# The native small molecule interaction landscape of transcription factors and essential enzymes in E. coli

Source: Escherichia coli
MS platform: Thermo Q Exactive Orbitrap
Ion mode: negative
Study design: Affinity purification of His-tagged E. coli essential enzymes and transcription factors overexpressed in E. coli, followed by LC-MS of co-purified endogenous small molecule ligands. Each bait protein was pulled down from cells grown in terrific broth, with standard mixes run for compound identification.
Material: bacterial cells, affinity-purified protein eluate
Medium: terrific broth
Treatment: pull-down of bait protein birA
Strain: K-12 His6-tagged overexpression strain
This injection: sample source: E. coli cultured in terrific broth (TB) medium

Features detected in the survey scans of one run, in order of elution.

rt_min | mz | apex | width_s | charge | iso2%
2.51 | 223.118 | 1.0e4 | 8 | - | -
2.51 | 350.839 | 1.0e4 | 9 | - | -
2.53 | 281.160 | 1.6e4 | 95 | - | -
2.53 | 134.922 | 1.4e4 | 44 | - | -
2.53 | 186.157 | 1.4e4 | 49 | - | -
2.53 | 188.100 | 1.2e4 | 37 | - | -
2.53 | 236.173 | 1.0e4 | 13 | - | -
2.55 | 200.894 | 2.3e4 | 76 | - | -
2.55 | 120.080 | 1.1e4 | 37 | - | -
2.57 | 186.084 | 1.3e4 | 9 | - | -
2.57 | 356.000 | 1.2e4 | 33 | - | -
2.57 | 172.974 | 1.2e4 | 18 | - | -
2.61 | 118.050 | 3.2e4 | 53 | - | -
2.64 | 134.060 | 1.1e4 | 35 | - | -
2.66 | 492.809 | 1.5e4 | 45 | - | -
2.66 | 239.201 | 1.1e4 | 10 | - | -
2.68 | 282.875 | 1.2e4 | 44 | - | -
2.68 | 179.107 | 1.2e4 | 6 | - | -
2.68 | 281.139 | 1.0e4 | 18 | - | -
2.70 | 346.852 | 2.3e4 | 108 | - | -
2.70 | 134.046 | 2.0e4 | 8 | - | -
2.70 | 157.013 | 1.3e4 | 8 | - | -
2.72 | 193.107 | 9.2e3 | 8 | - | -
2.74 | 270.812 | 4.8e4 | 242 | - | -
2.74 | 178.071 | 4.1e4 | 91 | - | -
2.74 | 109.941 | 1.3e4 | 51 | - | -
2.76 | 176.894 | 1.2e4 | 18 | - | -
2.76 | 197.987 | 1.1e4 | 15 | - | -
2.79 | 161.081 | 1.1e4 | 10 | - | -
2.79 | 265.144 | 1.0e4 | 14 | - | -
2.81 | 134.046 | 1.9e4 | 6 | - | -
2.81 | 196.024 | 1.3e4 | 12 | - | -
2.81 | 387.842 | 1.3e4 | 13 | - | -
2.83 | 186.121 | 1.2e4 | 41 | - | -
2.85 | 162.076 | 2.8e4 | 131 | - | -
2.85 | 224.077 | 2.7e4 | 85 | - | -
2.85 | 144.029 | 1.3e4 | 14 | - | -
2.85 | 131.045 | 1.2e4 | 12 | - | -
2.85 | 269.176 | 1.2e4 | 67 | - | -
2.85 | 285.271 | 1.0e4 | 27 | - | -
2.85 | 1281.976 | 9.7e3 | 9 | - | -
2.87 | 169.015 | 1.5e4 | 44 | - | -
2.87 | 242.212 | 1.5e4 | 56 | - | -
2.87 | 311.222 | 1.1e4 | 10 | - | -
2.87 | 179.107 | 1.0e4 | 9 | - | -
2.87 | 313.165 | 9.7e3 | 9 | - | -
2.89 | 149.079 | 1.2e4 | 42 | - | -
2.91 | 330.308 | 1.7e4 | 152 | - | -
2.91 | 188.100 | 1.4e4 | 59 | - | -
2.91 | 402.006 | 1.3e4 | 81 | - | -
2.91 | 119.049 | 1.1e4 | 8 | - | -
2.94 | 297.134 | 1.3e4 | 21 | - | -
2.94 | 165.003 | 1.1e4 | 17 | - | -
2.96 | 300.018 | 1.7e4 | 33 | - | -
2.96 | 169.069 | 1.3e4 | 56 | - | -
2.96 | 198.936 | 1.1e4 | 18 | - | -
2.96 | 148.039 | 1.1e4 | 10 | - | -
2.96 | 161.063 | 1.1e4 | 27 | - | -
2.98 | 125.899 | 2.6e4 | 14 | - | -
2.98 | 132.065 | 1.3e4 | 53 | - | -
2.98 | 223.097 | 1.3e4 | 31 | - | -
2.98 | 121.069 | 1.2e4 | 12 | - | -
3.00 | 145.040 | 1.3e4 | 27 | - | -
3.02 | 356.000 | 1.2e4 | 22 | - | -
3.04 | 456.834 | 1.1e4 | 6 | - | -
3.04 | 492.808 | 1.1e4 | 8 | - | -
3.06 | 298.247 | 1.0e4 | 10 | - | -
3.08 | 355.340 | 1.4e4 | 99 | - | -
3.08 | 251.128 | 1.2e4 | 29 | - | -
3.11 | 204.087 | 1.4e4 | 33 | - | -
3.13 | 293.176 | 1.6e4 | 73 | - | -
3.13 | 249.097 | 1.3e4 | 27 | - | -
3.13 | 231.175 | 1.0e4 | 24 | - | -
3.15 | 215.111 | 4.9e4 | 26 | - | -
3.15 | 269.078 | 2.3e4 | 36 | - | -
3.15 | 144.054 | 1.3e4 | 19 | - | -
3.17 | 132.899 | 1.5e4 | 14 | - | -
3.17 | 314.033 | 1.5e4 | 18 | - | -
3.17 | 245.066 | 1.4e4 | 14 | - | -
3.21 | 270.215 | 1.5e4 | 76 | - | -
3.21 | 201.149 | 1.4e4 | 38 | - | -
3.23 | 180.988 | 1.6e4 | 154 | - | -
3.23 | 233.190 | 1.3e4 | 45 | - | -
3.23 | 231.123 | 1.2e4 | 26 | - | -
3.26 | 181.013 | 1.6e4 | 15 | - | -
3.26 | 148.039 | 1.1e4 | 13 | - | -
3.26 | 231.175 | 1.1e4 | 15 | - | -
3.28 | 125.899 | 4.5e4 | 17 | - | -
3.28 | 237.087 | 1.4e4 | 13 | - | -
3.30 | 211.170 | 1.4e4 | 5 | - | -
3.30 | 132.065 | 1.2e4 | 19 | - | -
3.30 | 652.788 | 1.1e4 | 17 | - | -
3.32 | 250.144 | 1.5e4 | 110 | - | -
3.32 | 191.070 | 1.2e4 | 19 | - | -
3.34 | 114.055 | 3.3e4 | 348 | - | -
3.34 | 235.118 | 2.3e4 | 222 | - | -
3.36 | 125.899 | 4.8e4 | 5 | - | -
3.36 | 269.176 | 1.5e4 | 49 | - | -
3.36 | 201.039 | 1.2e4 | 14 | - | -
3.38 | 111.019 | 4.9e4 | 369 | - | -
